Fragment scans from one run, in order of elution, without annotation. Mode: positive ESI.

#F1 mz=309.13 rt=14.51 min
309.25 ... 79; 309.21 ... 79; 309.13 ... 999; 309.09 ... 55; 308.98 ... 62; 268.28 ... 68; 266.25 ... 65; 240.91 ... 86; 222.11 ... 99; 209.06 ... 123; 185.89 ... 68; 167.17 ... 86; 158.95 ... 72; 90.97 ... 219

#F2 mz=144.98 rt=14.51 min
144.98 ... 759; 123.96 ... 110; 121.97 ... 999

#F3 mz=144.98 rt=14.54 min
144.98 ... 974; 131.96 ... 81; 123.96 ... 166; 121.97 ... 999; 117.98 ... 41

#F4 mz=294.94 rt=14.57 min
295.15 ... 107; 293.21 ... 182; 293.12 ... 107; 250.83 ... 117; 227.96 ... 196; 226.95 ... 999; 188.91 ... 103; 187.12 ... 159; 172.09 ... 121; 158.96 ... 527; 149.67 ... 126; 112.51 ... 191; 108.98 ... 98; 90.98 ... 957

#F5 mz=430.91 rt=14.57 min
429.28 ... 115; 428.28 ... 52; 362.93 ... 77; 351.41 ... 38; 331.05 ... 40; 314.98 ... 40; 295.95 ... 57; 294.94 ... 36; 244.83 ... 38; 228.01 ... 36; 226.95 ... 999; 226.77 ... 61; 222.95 ... 45; 184.89 ... 92; 182.89 ... 32; 177.10 ... 36; 165.09 ... 49; 158.96 ... 356; 90.98 ... 293; 90.95 ... 45

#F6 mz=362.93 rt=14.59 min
363.29 ... 41; 361.15 ... 71; 336.89 ... 34; 327.27 ... 67; 305.21 ... 49; 292.92 ... 41; 287.96 ... 52; 253.13 ... 43; 233.91 ... 30; 226.95 ... 999; 226.89 ... 39; 184.89 ... 30; 160.97 ... 94; 158.96 ... 260; 147.54 ... 62; 107.95 ... 49; 91.15 ... 45; 90.98 ... 765; 90.91 ... 52

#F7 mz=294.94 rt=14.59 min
295.15 ... 96; 295.13 ... 52; 293.21 ... 96; 293.15 ... 102; 262.08 ... 52; 249.11 ... 46; 226.95 ... 999; 159.94 ... 73; 158.96 ... 636; 135.11 ... 75; 97.10 ... 90; 90.98 ... 868; 85.06 ... 55

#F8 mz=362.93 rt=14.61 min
361.14 ... 109; 320.18 ... 38; 226.95 ... 999; 184.89 ... 40; 158.96 ... 401; 158.94 ... 52; 90.98 ... 251

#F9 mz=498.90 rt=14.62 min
496.30 ... 45; 477.23 ... 56; 476.27 ... 41; 455.00 ... 52; 442.65 ... 56; 434.83 ... 73; 430.92 ... 58; 427.82 ... 39; 363.49 ... 43; 362.92 ... 223; 361.88 ... 39; 335.62 ... 56; 320.86 ... 39; 296.88 ... 41; 294.94 ... 135; 284.97 ... 43; 242.92 ... 45; 226.95 ... 999; 226.70 ... 71; 210.99 ... 37; 187.04 ... 37; 184.88 ... 37; 171.96 ... 47; 158.96 ... 359; 156.04 ... 41; 137.41 ... 41; 95.63 ... 52; 90.98 ... 228

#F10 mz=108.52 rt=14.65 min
108.52 ... 999; 107.01 ... 43; 106.01 ... 84; 105.02 ... 49; 100.51 ... 104; 100.01 ... 56; 99.66 ... 83; 99.51 ... 264; 98.51 ... 68; 98.02 ... 251; 97.01 ... 288; 96.51 ... 86; 95.66 ... 27; 95.51 ... 52; 92.95 ... 52; 90.51 ... 59; 89.51 ... 70; 89.01 ... 47; 88.00 ... 40; 87.63 ... 59; 86.51 ... 341

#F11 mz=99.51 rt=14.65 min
99.51 ... 800; 98.01 ... 164; 97.51 ... 40; 97.01 ... 999; 90.51 ... 36; 89.00 ... 42; 88.51 ... 75; 88.00 ... 246; 87.99 ... 32; 82.78 ... 36

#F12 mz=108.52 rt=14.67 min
108.52 ... 853; 108.50 ... 129; 106.52 ... 37; 106.01 ... 99; 105.94 ... 30; 104.52 ... 177; 100.51 ... 91; 99.95 ... 35; 99.76 ... 35; 99.51 ... 441; 98.51 ... 999; 98.01 ... 458; 97.51 ... 51; 97.01 ... 156; 96.52 ... 52; 96.01 ... 148; 95.60 ... 57; 95.51 ... 199; 95.35 ... 57; 89.51 ... 38; 88.99 ... 35; 88.03 ... 35; 88.01 ... 226; 87.01 ... 339; 86.51 ... 239; 84.00 ... 46; 78.00 ... 54

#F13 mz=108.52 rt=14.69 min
108.52 ... 188; 99.51 ... 115; 98.51 ... 999; 98.01 ... 140; 97.51 ... 38; 96.51 ... 46; 96.01 ... 181; 95.51 ... 39; 88.00 ... 50; 87.01 ... 115; 78.00 ... 34

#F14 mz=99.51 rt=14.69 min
99.53 ... 46; 99.51 ... 814; 98.01 ... 74; 97.60 ... 37; 97.01 ... 999; 96.01 ... 195; 93.96 ... 51; 92.95 ... 38; 90.51 ... 115; 90.49 ... 43; 89.01 ... 98; 88.09 ... 55; 88.00 ... 234; 87.01 ... 198; 80.00 ... 43; 78.99 ... 54; 74.94 ... 41

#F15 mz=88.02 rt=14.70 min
88.00 ... 999; 78.00 ... 721

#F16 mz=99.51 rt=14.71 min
99.64 ... 68; 99.51 ... 999; 99.49 ... 39; 99.46 ... 75; 99.14 ... 57; 98.01 ... 95; 97.51 ... 42; 97.01 ... 980; 96.95 ... 41; 96.51 ... 45; 96.07 ... 51; 96.01 ... 648; 91.52 ... 63; 90.95 ... 36; 89.51 ... 57; 89.00 ... 96; 88.50 ... 123; 88.02 ... 110; 88.00 ... 375; 87.01 ... 275; 78.01 ... 51; 76.51 ... 45

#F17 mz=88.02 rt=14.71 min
87.96 ... 230; 85.01 ... 260; 78.00 ... 999

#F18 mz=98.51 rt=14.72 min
98.73 ... 22; 98.51 ... 999; 97.01 ... 98; 96.51 ... 73; 96.01 ... 400; 95.51 ... 52; 95.03 ... 28; 95.01 ... 33; 90.95 ... 50; 89.50 ... 29; 88.50 ... 25; 88.19 ... 20; 88.01 ... 50; 87.00 ... 338; 86.51 ... 90; 86.02 ... 35; 79.94 ... 20; 78.00 ... 26

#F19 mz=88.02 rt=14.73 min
88.03 ... 447; 86.51 ... 999; 86.04 ... 368; 86.00 ... 302; 82.50 ... 408; 78.00 ... 355

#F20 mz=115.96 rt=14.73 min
115.96 ... 999; 110.96 ... 74; 102.95 ... 59; 100.96 ... 35; 100.08 ... 51; 94.95 ... 34; 92.95 ... 115; 91.95 ... 56; 90.94 ... 37; 74.94 ... 93

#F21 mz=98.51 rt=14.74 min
98.51 ... 999; 97.01 ... 142; 96.51 ... 27; 96.01 ... 474; 95.99 ... 63; 95.51 ... 120; 95.01 ... 97; 91.31 ... 23; 90.94 ... 25; 88.02 ... 61; 88.00 ... 46; 87.00 ... 203; 86.51 ... 126; 81.76 ... 35; 79.02 ... 28; 78.00 ... 65; 77.50 ... 31

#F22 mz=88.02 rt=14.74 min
87.99 ... 561; 86.01 ... 999; 83.00 ... 298

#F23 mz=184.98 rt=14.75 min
184.99 ... 108; 181.98 ... 175; 181.95 ... 145; 181.01 ... 93; 180.02 ... 114; 179.98 ... 565; 179.00 ... 125; 163.97 ... 75; 163.94 ... 170; 163.00 ... 131; 162.01 ... 191; 161.97 ... 999; 160.97 ... 283; 159.97 ... 179; 155.97 ... 64; 145.96 ... 71; 145.09 ... 67; 144.00 ... 91; 143.96 ... 633; 141.00 ... 104; 127.98 ... 175; 119.97 ... 133; 117.98 ... 603; 116.97 ... 222; 115.96 ... 64; 114.97 ... 67; 97.97 ... 114; 84.96 ... 143

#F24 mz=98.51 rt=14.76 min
98.51 ... 999; 97.01 ... 107; 96.81 ... 26; 96.51 ... 40; 96.01 ... 310; 95.51 ... 33; 95.23 ... 11; 95.08 ... 16; 95.01 ... 42; 92.95 ... 34; 92.35 ... 22; 90.95 ... 24; 89.51 ... 30; 88.01 ... 21; 87.11 ... 23; 87.05 ... 12; 87.00 ... 342; 86.31 ... 14; 80.00 ... 20; 79.50 ... 16; 79.02 ... 23; 79.00 ... 32; 78.00 ... 42

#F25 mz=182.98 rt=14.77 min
179.98 ... 46; 177.98 ... 147; 161.97 ... 51; 160.97 ... 52; 159.97 ... 999; 143.96 ... 35; 142.96 ... 46; 141.96 ... 391; 140.96 ... 52; 131.97 ... 91; 117.98 ... 38; 113.96 ... 257; 97.97 ... 193

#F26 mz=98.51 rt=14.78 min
98.51 ... 999; 97.01 ... 65; 96.51 ... 20; 96.01 ... 415; 95.03 ... 13; 95.01 ... 33; 90.95 ... 26; 90.01 ... 21; 89.51 ... 23; 87.50 ... 46; 87.00 ... 289; 86.51 ... 41; 78.00 ... 20

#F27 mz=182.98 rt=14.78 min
177.98 ... 111; 161.97 ... 32; 160.97 ... 41; 159.97 ... 999; 158.97 ... 30; 141.96 ... 357; 131.97 ... 132; 117.98 ... 37; 115.98 ... 74; 113.96 ... 194; 97.97 ... 283

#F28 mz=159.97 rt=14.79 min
160.09 ... 103; 159.97 ... 999; 154.99 ... 73; 153.95 ... 410; 150.98 ... 130; 149.98 ... 130; 146.96 ... 520; 143.97 ... 73; 142.96 ... 130; 141.96 ... 606; 137.97 ... 76; 135.97 ... 120; 135.94 ... 405; 134.98 ... 95; 132.97 ... 115; 131.97 ... 332; 128.95 ... 425; 126.13 ... 90; 117.93 ... 139; 116.97 ... 88; 115.98 ... 147; 114.97 ... 545; 113.96 ... 279; 106.95 ... 95; 100.94 ... 73; 97.97 ... 432; 90.95 ... 127; 87.12 ... 95

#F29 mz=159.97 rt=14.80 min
160.13 ... 42; 159.97 ... 999; 157.98 ... 41; 153.95 ... 309; 150.98 ... 58; 150.50 ... 50; 147.99 ... 47; 146.96 ... 437; 145.94 ... 67; 143.97 ... 55; 141.96 ... 412; 140.96 ... 67; 138.53 ... 39; 135.94 ... 235; 133.99 ... 124; 132.97 ... 69; 131.97 ... 296; 129.96 ... 52; 128.95 ... 283; 117.92 ... 53; 116.97 ... 150; 115.98 ... 193; 114.97 ... 726; 113.96 ... 510; 98.97 ... 39; 97.97 ... 168; 90.95 ... 52; 76.93 ... 42

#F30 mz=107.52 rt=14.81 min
107.81 ... 31; 101.62 ... 54; 99.51 ... 49; 98.51 ... 665; 98.01 ... 113; 97.51 ... 999; 97.43 ... 62; 96.01 ... 44; 95.52 ... 56; 95.01 ... 176; 93.01 ... 44; 88.31 ... 56; 87.07 ... 62; 87.00 ... 142; 86.01 ... 180; 82.98 ... 35

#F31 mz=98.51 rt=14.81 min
98.51 ... 999; 97.01 ... 17; 96.51 ... 26; 96.01 ... 396; 95.51 ... 14; 95.01 ... 47; 90.95 ... 18; 89.51 ... 49; 87.51 ... 46; 87.00 ... 327; 86.51 ... 20; 86.01 ... 14; 78.00 ... 27

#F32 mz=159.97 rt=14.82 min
159.97 ... 999; 154.99 ... 35; 154.97 ... 29; 153.95 ... 52; 149.98 ... 87; 147.96 ... 43; 146.99 ... 40; 146.96 ... 136; 142.96 ... 25; 141.96 ... 217; 136.95 ... 36; 135.95 ... 154; 134.99 ... 33; 132.97 ... 54; 131.97 ... 330; 128.95 ... 201; 126.98 ... 23; 117.93 ... 27; 116.98 ... 46; 115.98 ... 74; 115.96 ... 29; 114.97 ... 236; 113.96 ... 250; 107.95 ... 46; 98.97 ... 28; 97.97 ... 213; 96.97 ... 23; 84.96 ... 21

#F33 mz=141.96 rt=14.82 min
141.96 ... 332; 136.95 ... 56; 132.98 ... 60; 131.97 ... 981; 121.01 ... 31; 118.94 ... 83; 115.98 ... 280; 114.96 ... 42; 113.96 ... 999; 98.97 ... 68; 97.97 ... 701; 90.95 ... 58; 84.96 ... 38; 74.95 ... 42

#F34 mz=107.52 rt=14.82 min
107.52 ... 34; 102.53 ... 50; 98.51 ... 262; 98.02 ... 47; 97.51 ... 999; 96.51 ... 87; 96.01 ... 207; 95.51 ... 57; 95.01 ... 257; 93.02 ... 61; 88.95 ... 40; 87.01 ... 52; 86.01 ... 349; 82.00 ... 53

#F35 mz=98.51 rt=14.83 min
98.51 ... 999; 97.01 ... 34; 96.51 ... 44; 96.01 ... 484; 95.51 ... 19; 95.01 ... 29; 90.95 ... 35; 89.50 ... 21; 87.50 ... 30; 87.00 ... 404; 78.00 ... 36

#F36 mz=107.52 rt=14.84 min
104.53 ... 62; 104.02 ... 47; 98.51 ... 347; 98.01 ... 34; 97.51 ... 999; 97.49 ... 32; 96.01 ... 62; 95.01 ... 62; 87.01 ... 130; 86.01 ... 251

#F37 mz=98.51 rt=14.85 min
98.51 ... 999; 97.01 ... 18; 96.51 ... 53; 96.01 ... 474; 95.51 ... 16; 95.01 ... 21; 90.95 ... 31; 89.51 ... 24; 87.51 ... 16; 87.00 ... 381; 78.00 ... 14

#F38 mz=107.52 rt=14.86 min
104.53 ... 62; 101.54 ... 45; 98.51 ... 498; 98.01 ... 247; 97.51 ... 999; 97.00 ... 63; 96.00 ... 37; 95.53 ... 41; 95.01 ... 236; 93.18 ... 46; 90.00 ... 45; 89.51 ... 37; 89.34 ... 37; 87.51 ... 49; 87.00 ... 230; 86.01 ... 480; 77.01 ... 46; 75.01 ... 42

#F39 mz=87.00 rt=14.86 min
87.00 ... 999; 78.00 ... 248

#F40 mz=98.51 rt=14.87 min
98.51 ... 999; 97.01 ... 27; 96.51 ... 31; 96.01 ... 435; 90.95 ... 26; 87.51 ... 30; 87.00 ... 366; 86.51 ... 17; 86.01 ... 18; 78.00 ... 13

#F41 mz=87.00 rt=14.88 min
87.01 ... 999; 84.02 ... 315; 82.00 ... 358; 77.00 ... 326

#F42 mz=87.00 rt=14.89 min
87.22 ... 433; 87.11 ... 277; 87.00 ... 999; 86.92 ... 289; 83.87 ... 289

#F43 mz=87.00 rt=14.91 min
87.01 ... 999; 85.01 ... 397; 77.00 ... 238

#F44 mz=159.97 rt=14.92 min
159.97 ... 999; 157.96 ... 34; 155.99 ... 25; 153.96 ... 290; 150.98 ... 33; 149.98 ... 83; 146.96 ... 593; 142.96 ... 30; 141.96 ... 307; 135.94 ... 357; 134.99 ... 26; 133.99 ... 42; 131.97 ... 251; 130.97 ... 26; 129.95 ... 45; 128.95 ... 667; 125.96 ... 80; 124.97 ... 51; 117.93 ... 45; 116.97 ... 42; 115.98 ... 145; 114.97 ... 611; 113.96 ... 148; 107.95 ... 47; 97.97 ... 250; 90.95 ... 85; 89.94 ... 30; 86.73 ... 28

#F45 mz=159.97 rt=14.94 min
159.97 ... 309; 154.96 ... 56; 153.96 ... 465; 153.93 ... 79; 146.96 ... 340; 144.97 ... 67; 141.96 ... 202; 137.95 ... 67; 136.16 ... 52; 135.94 ... 999; 133.97 ... 83; 132.97 ... 58; 131.97 ... 113; 131.96 ... 67; 128.95 ... 440; 126.96 ... 48; 124.97 ... 111; 117.94 ... 273; 115.97 ... 79; 114.97 ... 682; 114.93 ... 71; 113.97 ... 338; 110.96 ... 73; 107.95 ... 171; 100.94 ... 154; 97.97 ... 311; 96.97 ... 69; 90.95 ... 288

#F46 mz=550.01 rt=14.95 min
540.47 ... 111; 539.51 ... 160; 538.50 ... 800; 538.01 ... 229; 537.72 ... 82; 537.50 ... 72; 529.73 ... 98; 527.99 ... 215; 527.50 ... 428; 527.00 ... 999; 526.95 ... 72; 526.00 ... 180; 525.49 ... 95; 518.30 ... 140; 505.55 ... 111; 490.75 ... 108; 468.24 ... 72; 462.98 ... 95; 433.94 ... 72; 411.86 ... 82; 344.87 ... 150; 342.92 ... 131; 308.80 ... 85; 184.95 ... 78; 133.97 ... 340; 133.95 ... 69; 115.96 ... 121; 108.96 ... 75

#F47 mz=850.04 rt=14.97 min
850.05 ... 844; 839.86 ... 31; 809.00 ... 191; 808.00 ... 999; 807.88 ... 36; 807.59 ... 31; 795.22 ... 32; 713.56 ... 39

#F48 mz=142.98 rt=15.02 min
140.99 ... 89; 140.95 ... 71; 137.98 ... 77; 136.95 ... 113; 135.97 ... 77; 131.97 ... 711; 131.95 ... 113; 130.96 ... 80; 128.94 ... 68; 123.95 ... 65; 122.97 ... 113; 122.02 ... 143; 118.97 ... 178; 118.94 ... 354; 117.98 ... 77; 116.96 ... 71; 116.93 ... 71; 116.00 ... 119; 115.98 ... 223; 113.97 ... 999; 108.96 ... 71; 104.01 ... 77; 97.97 ... 708; 92.95 ... 95; 90.95 ... 253; 84.96 ... 155; 80.95 ... 83; 76.93 ... 71

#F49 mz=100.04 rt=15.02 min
99.95 ... 62; 98.51 ... 650; 98.01 ... 53; 97.01 ... 100; 96.51 ... 43; 96.01 ... 673; 90.95 ... 70; 87.51 ... 99; 87.00 ... 999; 78.00 ... 58

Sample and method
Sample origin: Mus musculus
Mass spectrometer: maXis
Preparation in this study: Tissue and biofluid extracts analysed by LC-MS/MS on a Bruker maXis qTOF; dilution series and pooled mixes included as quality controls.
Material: feces
Study: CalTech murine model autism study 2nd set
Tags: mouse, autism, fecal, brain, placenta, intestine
